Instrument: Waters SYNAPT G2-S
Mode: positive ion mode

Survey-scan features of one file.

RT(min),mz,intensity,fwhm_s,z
6.70,157.084,2.2e2,39,-
6.70,575.284,2.1e2,6,-
6.71,417.239,2.4e3,5,2
6.71,627.356,2.2e3,5,1
6.71,425.752,2.1e3,5,2
6.71,436.216,2.0e3,5,-
6.71,833.472,1.8e3,5,-
6.71,406.247,1.5e3,5,2
6.71,622.400,1.4e3,5,-
6.71,849.445,1.1e3,5,1
6.71,425.223,1.1e3,5,-
6.71,414.761,1.1e3,5,2
6.71,325.172,1.1e3,5,-
6.71,643.329,9.2e2,5,-
6.71,141.983,8.5e2,42,-
6.71,828.516,7.2e2,4,-
6.71,589.310,6.6e2,4,2
6.71,247.085,5.1e2,7,-
6.71,167.917,4.4e2,52,-
6.71,413.206,4.1e2,4,-
6.71,466.227,3.6e2,5,-
6.71,457.216,2.5e2,5,-
6.71,635.384,2.4e2,6,-
6.73,477.775,7.7e2,5,-
6.73,115.964,6.8e2,46,-
6.73,611.323,6.4e2,4,-
6.73,423.275,4.4e2,4,-
6.73,243.152,4.2e2,5,-
6.73,221.138,3.6e2,17,-
6.73,117.960,3.4e2,24,-
6.73,275.888,2.2e2,52,-
6.75,458.229,2.4e3,6,2
6.75,439.252,2.1e3,6,-
6.75,428.261,2.0e3,6,2
6.75,447.236,9.4e2,5,-
6.75,112.956,7.4e2,46,-
6.75,792.974,6.2e2,6,-
6.75,435.218,5.4e2,3,-
6.75,118.967,4.1e2,14,-
6.75,512.196,2.8e2,20,-
6.75,608.844,2.7e2,4,-
6.75,247.893,2.6e2,54,-
6.77,671.379,1.6e3,5,-
6.77,347.185,1.5e3,6,-
6.77,877.497,1.4e3,5,-
6.77,223.169,1.1e3,5,-
6.77,436.773,9.8e2,5,-
6.77,102.013,9.7e2,50,-
6.77,666.425,9.2e2,5,-
6.77,284.057,7.5e2,5,-
6.77,455.755,7.1e2,7,-
6.77,633.337,6.8e2,6,-
6.77,309.167,5.3e2,5,-
6.77,641.326,4.5e2,6,-
6.77,177.112,4.0e2,17,-
6.77,510.253,3.8e2,7,-
6.77,657.233,3.0e2,9,-
6.79,450.274,2.5e3,5,-
6.79,480.242,2.3e3,5,-
6.79,461.266,2.0e3,5,-
6.79,937.499,1.2e3,7,-
6.79,651.255,1.0e3,5,-
6.79,158.003,8.6e2,51,-
6.79,459.288,7.1e2,5,-
6.79,655.351,5.9e2,6,-
6.79,366.139,5.6e2,24,-
6.79,309.936,4.4e2,89,-
6.79,268.911,3.7e2,13,-
6.81,130.966,2.6e3,77,-
6.81,139.988,1.8e3,42,-
6.81,140.068,1.8e3,34,-
6.81,795.645,1.5e3,5,-
6.81,788.858,1.1e3,5,-
6.81,795.755,1.0e3,6,-
6.81,716.280,1.0e3,5,-
6.81,795.532,9.7e2,5,3
6.81,788.749,7.7e2,5,-
6.81,521.800,7.5e2,5,-
6.83,208.944,2.0e3,77,-
6.83,981.523,1.2e3,3,-
6.83,190.933,1.2e3,47,-
6.83,793.866,1.2e3,5,3
6.83,499.783,1.0e3,7,-
6.83,895.097,7.3e2,5,-
6.83,317.049,6.6e2,35,-
6.84,794.082,2.8e3,4,-
6.84,714.777,1.9e3,4,-
6.84,893.216,1.8e3,4,-
7.21,1171.322,2.8e3,10,-
7.23,1040.796,3.0e3,20,-
7.23,982.953,3.0e3,6,-
7.25,1097.916,2.8e3,5,-
7.25,1167.869,2.5e3,6,-
7.25,933.819,2.1e3,9,-
7.27,1167.512,3.0e3,6,-
7.27,1102.897,2.5e3,21,-
7.27,891.878,2.4e3,8,-
7.28,1037.069,3.0e3,13,-
7.28,1035.963,2.9e3,13,-
7.28,935.168,2.7e3,30,-
7.28,1098.315,2.6e3,17,-
7.30,985.345,2.6e3,8,-
7.32,1166.147,2.7e3,9,-
7.32,1038.114,2.7e3,7,-
7.32,1167.641,2.6e3,20,-
7.32,981.279,2.6e3,7,1
7.32,1167.995,2.5e3,10,-
7.32,1167.775,2.2e3,19,-
7.35,1036.786,3.0e3,10,-
7.35,983.072,2.1e3,23,-
7.35,1112.082,2.0e3,45,-
7.38,981.226,2.9e3,14,-
7.38,985.390,2.7e3,9,-
7.38,1098.615,2.6e3,23,-
7.40,936.468,2.7e3,23,-
7.40,1111.251,2.5e3,10,-
7.40,1099.030,2.2e3,29,-
7.40,1101.057,2.0e3,15,-
7.40,1167.203,1.9e3,13,-
7.41,1100.138,3.0e3,34,1
7.41,890.204,2.6e3,13,-
7.41,934.313,2.5e3,10,-
7.41,1098.428,2.4e3,29,-
7.41,933.266,2.0e3,15,-
7.41,983.187,1.9e3,12,2
7.43,935.063,2.9e3,24,-
7.43,935.318,2.9e3,22,-
7.43,985.814,2.8e3,5,-
7.43,1168.387,2.8e3,31,-
7.43,1097.665,2.3e3,22,-
7.43,1167.903,2.2e3,16,-
7.43,1167.524,1.9e3,10,2
7.45,1099.958,2.9e3,25,-
7.45,1099.764,2.6e3,24,-
7.45,984.144,2.5e3,9,-
7.45,1100.942,2.5e3,16,-
7.45,1100.080,2.5e3,26,-
7.45,1049.689,2.2e3,34,-
7.46,1168.593,2.9e3,9,-
7.46,1099.851,2.6e3,21,-
7.46,1168.838,2.4e3,14,1
7.46,1181.831,2.4e3,16,-
7.46,936.417,2.1e3,36,-
7.46,1101.209,2.0e3,17,-
7.46,936.494,1.8e3,10,-
7.48,982.330,2.8e3,22,1
7.48,1101.656,2.4e3,30,-
7.48,1038.221,2.2e3,14,-
7.48,1037.117,2.1e3,11,-
7.48,934.066,1.9e3,9,-
7.48,1180.775,1.7e3,12,-
7.48,1096.665,1.6e3,10,-
7.48,1180.836,1.5e3,15,-
7.50,1101.561,2.8e3,35,-
7.50,934.878,2.6e3,16,-
7.50,1036.913,2.6e3,7,-
7.50,1170.572,2.5e3,11,-
7.50,1099.986,2.4e3,10,3
7.50,983.647,2.4e3,14,-
7.50,934.464,2.2e3,15,-
7.50,1167.514,1.8e3,18,2
7.50,1099.168,1.8e3,13,-
7.50,1037.074,1.7e3,22,-
7.53,1099.374,2.8e3,34,-
7.53,1168.823,2.5e3,21,1
7.53,1098.846,2.4e3,27,-
7.53,983.222,2.4e3,8,-
7.53,1097.778,2.3e3,31,-
7.53,933.117,2.2e3,13,-
7.53,1099.941,2.2e3,15,-
7.53,933.912,1.8e3,20,-
7.53,1102.604,1.8e3,15,-
7.53,1101.171,1.8e3,16,-
7.53,935.302,1.7e3,15,-
7.53,1111.086,1.5e3,23,-
7.54,1112.494,2.9e3,31,-
7.54,1111.258,2.3e3,30,-
7.54,1037.130,1.9e3,14,-
7.54,1037.890,1.8e3,10,-
7.54,1037.189,1.7e3,8,-
7.54,983.553,1.6e3,7,-
7.54,1097.589,1.6e3,12,-
7.54,1096.783,1.5e3,11,-
7.56,984.613,2.4e3,11,-
7.56,1101.275,2.1e3,8,2
7.56,1100.039,2.0e3,29,1
7.56,1099.086,1.9e3,7,3
7.56,934.267,1.9e3,9,-
7.56,984.393,1.8e3,9,-
7.56,936.015,1.8e3,12,-
7.56,1181.587,1.6e3,42,2
7.56,1167.345,1.6e3,7,-
7.56,1168.433,1.5e3,7,-
7.58,1098.663,2.6e3,29,-
7.58,935.115,2.2e3,25,2
7.58,1097.997,1.8e3,9,-
7.58,1099.263,1.8e3,14,-
7.58,1097.014,1.8e3,10,-
7.58,1112.613,1.7e3,20,-
7.58,936.256,1.7e3,8,-
